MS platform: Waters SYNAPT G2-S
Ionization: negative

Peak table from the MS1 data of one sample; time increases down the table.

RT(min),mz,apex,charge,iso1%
0.24,304.913,2.4e2,-,-
0.24,336.858,2.4e2,-,-
0.25,330.842,4.0e2,-,-
0.42,146.960,3.1e2,-,-
0.47,374.807,2.5e2,-,-
0.62,112.985,2.1e3,-,-
0.62,145.098,9.0e2,-,-
0.62,355.087,6.7e2,-,-
0.65,124.991,2.7e3,-,-
0.65,215.032,2.1e3,-,-
0.65,373.038,9.1e2,-,-
0.65,154.017,6.1e2,-,-
0.65,217.048,5.2e2,-,-
0.67,254.033,4.0e3,-,-
0.67,451.109,3.4e3,-,-
0.67,300.039,3.1e3,-,-
0.67,223.045,3.1e3,-,-
0.67,204.087,3.1e3,-,-
0.67,701.191,2.7e3,1,29
0.67,711.219,2.6e3,-,-
0.67,238.093,2.3e3,-,-
0.67,182.012,2.1e3,-,-
0.67,256.049,1.7e3,-,-
0.67,790.229,1.4e3,-,-
0.67,220.082,1.4e3,-,-
0.67,212.023,1.3e3,-,-
0.67,197.055,1.2e3,-,-
0.67,226.038,1.2e3,-,-
0.67,256.059,1.2e3,-,-
0.67,113.024,1.1e3,-,-
0.67,139.006,9.9e2,-,-
0.67,281.087,9.6e2,-,-
0.67,152.986,8.4e2,-,-
0.67,144.066,7.3e2,-,-
0.67,132.029,7.1e2,-,-
0.67,835.278,6.5e2,-,-
0.69,503.161,3.6e3,-,-
0.69,144.030,3.6e3,-,-
0.69,763.186,3.3e3,-,-
0.69,549.166,2.2e3,-,-
0.69,487.148,1.4e3,-,-
0.69,304.033,1.3e3,-,-
0.69,163.024,1.1e3,-,-
0.69,240.018,9.6e2,-,-
0.69,126.019,5.5e2,-,-
0.69,203.018,5.5e2,-,-
0.69,190.017,5.2e2,-,-
0.69,203.067,5.0e2,-,-
0.69,141.019,4.5e2,-,-
0.69,265.054,3.9e2,-,-
0.71,111.019,4.1e3,-,-
0.71,273.028,2.7e3,-,-
0.71,270.063,2.2e3,-,-
0.71,171.006,9.0e2,-,-
0.71,119.034,8.7e2,-,-
0.71,207.050,8.6e2,-,-
0.71,251.033,7.5e2,-,-
0.71,267.071,6.8e2,-,-
0.71,242.077,6.6e2,-,-
0.71,182.993,4.7e2,-,-
0.72,291.065,2.4e3,-,-
0.72,159.029,2.2e3,-,-
0.72,158.045,1.8e3,-,-
0.72,146.045,1.6e3,-,-
0.72,106.980,1.4e3,-,-
0.72,243.017,1.1e3,-,-
0.72,298.023,9.7e2,-,-
0.72,163.060,8.9e2,-,-
0.72,296.007,7.8e2,-,-
0.72,116.034,6.3e2,-,-
0.74,356.061,2.2e3,-,-
0.74,314.018,1.1e3,-,-
0.74,272.991,1.0e3,-,-
0.74,208.027,7.5e2,-,-
0.74,204.034,6.1e2,-,-
0.74,162.023,5.3e2,-,-
0.74,248.022,5.2e2,-,-
0.74,371.074,3.2e2,-,-
0.74,281.043,2.9e2,-,-
0.77,424.049,3.3e3,-,-
0.77,252.054,1.5e3,-,-
0.77,857.241,8.5e2,-,-
0.77,191.405,7.6e2,-,-
0.79,435.957,3.8e3,-,-
0.79,1181.346,3.1e3,1,39
0.79,111.233,1.1e3,-,-
0.79,427.010,8.4e2,-,-
0.79,1087.288,7.1e2,1,40
0.79,191.337,7.0e2,-,-
0.79,473.913,6.2e2,-,-
0.79,111.239,6.1e2,-,-
0.79,245.029,5.7e2,-,-
0.79,619.037,4.8e2,-,-
0.79,301.972,4.5e2,-,-
0.79,191.316,4.3e2,-,-
0.79,258.994,4.1e2,-,-
0.79,391.967,3.3e2,-,-
0.79,459.958,2.5e2,-,-
0.80,174.012,4.0e3,-,-
0.80,442.984,1.9e3,1,20
0.80,191.400,1.4e3,-,-
0.80,191.438,7.9e2,-,-
0.80,111.257,7.2e2,-,-
0.80,111.244,5.9e2,-,-
0.80,152.986,5.8e2,-,-
0.80,111.224,5.2e2,-,-
0.80,111.280,2.6e2,-,-
0.82,635.011,1.4e3,-,-
0.82,695.188,9.7e2,-,-
0.82,650.985,9.2e2,-,-
0.82,613.021,7.7e2,-,-
0.82,191.431,7.2e2,-,-
0.82,191.409,6.5e2,-,-
0.82,191.450,6.0e2,-,-
0.82,131.023,4.4e2,-,-
0.82,111.144,4.3e2,-,-
0.82,111.128,3.5e2,-,-
0.82,111.034,3.2e2,-,-
0.82,864.995,2.6e2,-,-
0.84,103.039,9.8e2,-,-
0.84,489.073,8.4e2,-,-
0.85,428.044,3.6e3,1,17
0.85,347.040,2.8e3,-,-
0.85,435.088,1.5e3,-,-
0.85,271.056,1.0e3,-,-
0.85,195.050,9.2e2,-,-
0.85,200.056,5.3e2,-,-
0.85,289.064,3.2e2,-,-
0.85,220.975,2.8e2,-,-
0.87,187.072,4.2e3,-,-
0.87,155.035,4.1e3,-,-
0.87,311.092,3.2e3,-,-
0.87,297.118,2.0e3,-,-
0.87,127.039,2.0e3,-,-
0.87,156.029,1.3e3,-,-
0.87,155.046,9.4e2,-,-
0.87,111.044,8.5e2,-,-
0.87,112.040,6.6e2,-,-
0.87,161.045,4.5e2,-,-
0.87,858.241,4.0e2,-,-
0.87,341.108,3.5e2,-,-
0.87,163.061,2.5e2,-,-
0.89,362.050,3.9e3,-,-
0.89,346.056,3.7e3,-,-
0.89,424.049,3.4e3,1,19
0.89,327.071,3.1e3,-,-
0.89,211.001,2.7e3,-,-
0.89,111.020,2.6e3,-,-
0.89,210.044,2.1e3,-,-
0.89,236.022,1.1e3,-,-
0.89,283.006,1.0e3,-,-
0.89,206.013,9.4e2,-,-
0.89,367.033,5.8e2,-,-
0.89,182.995,4.4e2,-,-
0.89,341.146,4.1e2,-,-
0.91,369.103,4.2e3,1,19
0.91,124.040,2.3e3,-,-
0.91,329.086,1.7e3,-,-
0.91,130.050,1.3e3,-,-
0.91,389.108,1.1e3,-,-
0.91,218.013,1.1e3,-,-
0.91,194.012,6.8e2,-,-
0.91,216.051,3.9e2,-,-
0.91,213.003,3.4e2,-,-
0.91,317.051,3.3e2,-,-
0.91,202.072,3.2e2,-,-
0.91,266.034,2.3e2,-,-
0.92,287.041,2.5e3,-,-
0.92,145.014,2.1e3,-,-
0.92,113.024,1.9e3,-,-
0.92,160.061,1.5e3,-,-
0.92,268.049,1.5e3,-,-
0.92,206.048,1.4e3,-,-
0.92,133.050,1.4e3,-,-
0.92,141.019,1.3e3,-,-
0.92,173.056,9.3e2,-,-
0.92,610.059,8.1e2,-,-
0.92,234.992,4.2e2,-,-
0.95,358.027,2.9e3,-,-
0.95,244.976,1.5e3,-,-
0.95,325.017,1.1e3,1,13
0.95,252.018,1.1e3,-,-
0.95,165.018,9.3e2,-,-
0.95,227.023,7.9e2,-,-
0.95,305.081,2.9e2,-,-
0.97,435.958,1.6e3,-,-
0.97,373.039,1.2e3,-,-
0.97,338.049,9.1e2,-,-
0.97,365.036,7.0e2,-,-
0.97,350.107,4.2e2,-,-
0.99,387.018,2.6e3,1,16
0.99,477.124,1.5e3,-,-
0.99,343.028,1.3e3,-,-
0.99,216.099,1.2e3,-,-
0.99,402.991,1.1e3,-,-
0.99,232.987,1.1e3,-,-
0.99,206.996,7.0e2,-,-
0.99,222.043,5.6e2,-,-
0.99,424.971,2.8e2,-,-
1.00,336.039,8.2e2,-,-
